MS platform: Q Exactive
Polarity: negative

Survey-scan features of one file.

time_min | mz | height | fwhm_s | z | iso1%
9.59 | 449.076 | 6.1e4 | 13 | - | -
9.59 | 358.861 | 4.7e4 | 6 | - | -
9.60 | 390.082 | 5.7e5 | 12 | - | -
9.60 | 367.036 | 3.9e5 | 4 | - | -
9.60 | 732.142 | 2.7e5 | 10 | - | -
9.60 | 533.116 | 1.8e5 | 4 | - | -
9.60 | 321.048 | 1.5e5 | 15 | - | -
9.62 | 306.077 | 5.8e5 | 18 | 1 | 6
9.62 | 323.063 | 4.4e5 | 19 | - | -
9.62 | 116.983 | 4.0e5 | 38 | - | -
9.62 | 88.988 | 2.8e5 | 19 | - | -
9.62 | 88.012 | 2.4e5 | 10 | - | -
9.62 | 233.031 | 2.1e5 | 4 | - | -
9.64 | 507.081 | 6.0e4 | 25 | - | -
9.65 | 305.052 | 5.9e5 | 38 | - | -
9.65 | 355.053 | 1.5e5 | 6 | - | -
9.65 | 353.038 | 1.2e5 | 4 | - | -
9.67 | 145.998 | 4.0e5 | 7 | - | -
9.67 | 127.999 | 2.9e5 | 12 | - | -
9.67 | 176.090 | 1.8e5 | 7 | - | -
9.67 | 277.145 | 1.5e5 | 4 | - | -
9.67 | 348.048 | 1.2e5 | 16 | - | -
9.67 | 123.902 | 1.1e5 | 6 | - | -
9.67 | 309.047 | 1.0e5 | 6 | - | -
9.67 | 320.063 | 1.0e5 | 12 | - | -
9.67 | 288.976 | 8.9e4 | 6 | - | -
9.70 | 146.092 | 4.7e5 | 10 | - | -
9.70 | 394.053 | 4.3e5 | 16 | - | -
9.70 | 134.048 | 2.4e5 | 7 | - | -
9.70 | 372.039 | 2.3e5 | 16 | - | -
9.70 | 322.079 | 1.6e5 | 10 | - | -
9.70 | 233.156 | 1.3e5 | 4 | - | -
9.70 | 332.064 | 1.1e5 | 4 | - | -
9.70 | 306.056 | 1.1e5 | 10 | 1 | 11
9.70 | 402.050 | 9.0e4 | 9 | - | -
9.70 | 279.053 | 8.7e4 | 4 | - | -
9.70 | 344.049 | 8.3e4 | 15 | - | -
9.72 | 122.986 | 5.1e5 | 18 | - | -
9.72 | 168.028 | 3.8e5 | 12 | - | -
9.72 | 152.012 | 3.4e5 | 18 | - | -
9.72 | 218.036 | 3.0e5 | 9 | - | -
9.72 | 382.064 | 1.4e5 | 4 | - | -
9.72 | 556.108 | 9.9e4 | 16 | - | -
9.72 | 388.071 | 8.3e4 | 4 | - | -
9.74 | 688.216 | 1.7e5 | 9 | 1 | 20
9.74 | 280.036 | 1.3e5 | 9 | - | -
9.74 | 233.031 | 1.1e5 | 6 | - | -
9.75 | 147.043 | 3.5e5 | 12 | - | -
9.75 | 894.231 | 3.3e5 | 12 | - | -
9.75 | 245.063 | 3.3e5 | 7 | - | -
9.75 | 317.033 | 2.4e5 | 12 | - | -
9.75 | 225.065 | 2.0e5 | 3 | - | -
9.75 | 228.065 | 1.9e5 | 6 | - | -
9.75 | 265.021 | 1.5e5 | 4 | - | -
9.75 | 489.070 | 1.1e5 | 25 | - | -
9.75 | 276.073 | 1.1e5 | 4 | - | -
9.75 | 351.094 | 8.7e4 | 4 | - | -
9.75 | 392.097 | 6.9e4 | 18 | - | -
9.75 | 324.066 | 6.6e4 | 21 | - | -
9.77 | 315.082 | 1.6e5 | 9 | 1 | 7
9.77 | 427.127 | 4.1e4 | 10 | - | -
9.77 | 717.194 | 4.1e5 | 15 | - | -
9.77 | 193.036 | 3.3e5 | 18 | - | -
9.77 | 175.048 | 3.2e5 | 9 | - | -
9.77 | 344.061 | 3.1e5 | 11 | 1 | 19
9.77 | 318.053 | 2.6e5 | 15 | - | -
9.77 | 374.087 | 1.8e5 | 16 | - | -
9.77 | 139.004 | 1.2e5 | 13 | - | -
9.77 | 380.064 | 6.5e4 | 4 | - | -
9.77 | 338.074 | 6.5e4 | 4 | - | -
9.77 | 371.043 | 6.4e4 | 12 | - | -
9.77 | 315.069 | 6.3e4 | 4 | - | -
9.77 | 662.105 | 5.6e4 | 4 | - | -
9.77 | 364.054 | 5.4e4 | 4 | - | -
9.77 | 247.094 | 5.4e4 | 9 | - | -
9.80 | 146.000 | 4.5e5 | 12 | - | -
9.80 | 339.058 | 4.1e5 | 26 | - | -
9.80 | 349.043 | 3.8e5 | 28 | - | -
9.80 | 242.080 | 3.1e5 | 15 | - | -
9.80 | 191.013 | 2.0e5 | 6 | - | -
9.80 | 228.999 | 1.9e5 | 16 | - | -
9.80 | 95.962 | 1.7e5 | 16 | - | -
9.80 | 176.045 | 1.5e5 | 12 | - | -
9.80 | 206.031 | 1.5e5 | 21 | - | -
9.80 | 167.036 | 1.4e5 | 13 | - | -
9.80 | 275.041 | 1.0e5 | 9 | - | -
9.80 | 229.060 | 1.0e5 | 6 | - | -
9.80 | 533.139 | 9.6e4 | 12 | - | -
9.80 | 361.059 | 8.1e4 | 4 | - | -
9.80 | 391.000 | 7.0e4 | 22 | - | -
9.80 | 256.237 | 7.0e4 | 10 | - | -
9.80 | 304.068 | 6.3e4 | 4 | - | -
9.80 | 230.067 | 5.6e4 | 7 | - | -
9.80 | 226.049 | 5.5e4 | 4 | - | -
9.80 | 295.068 | 4.4e4 | 4 | - | -
9.82 | 376.042 | 6.0e5 | 37 | 1 | 22
9.82 | 175.091 | 2.4e5 | 9 | - | -
9.82 | 337.042 | 2.2e5 | 21 | 1 | 6
9.82 | 189.004 | 1.5e5 | 21 | - | -
9.82 | 388.034 | 9.3e4 | 17 | - | -
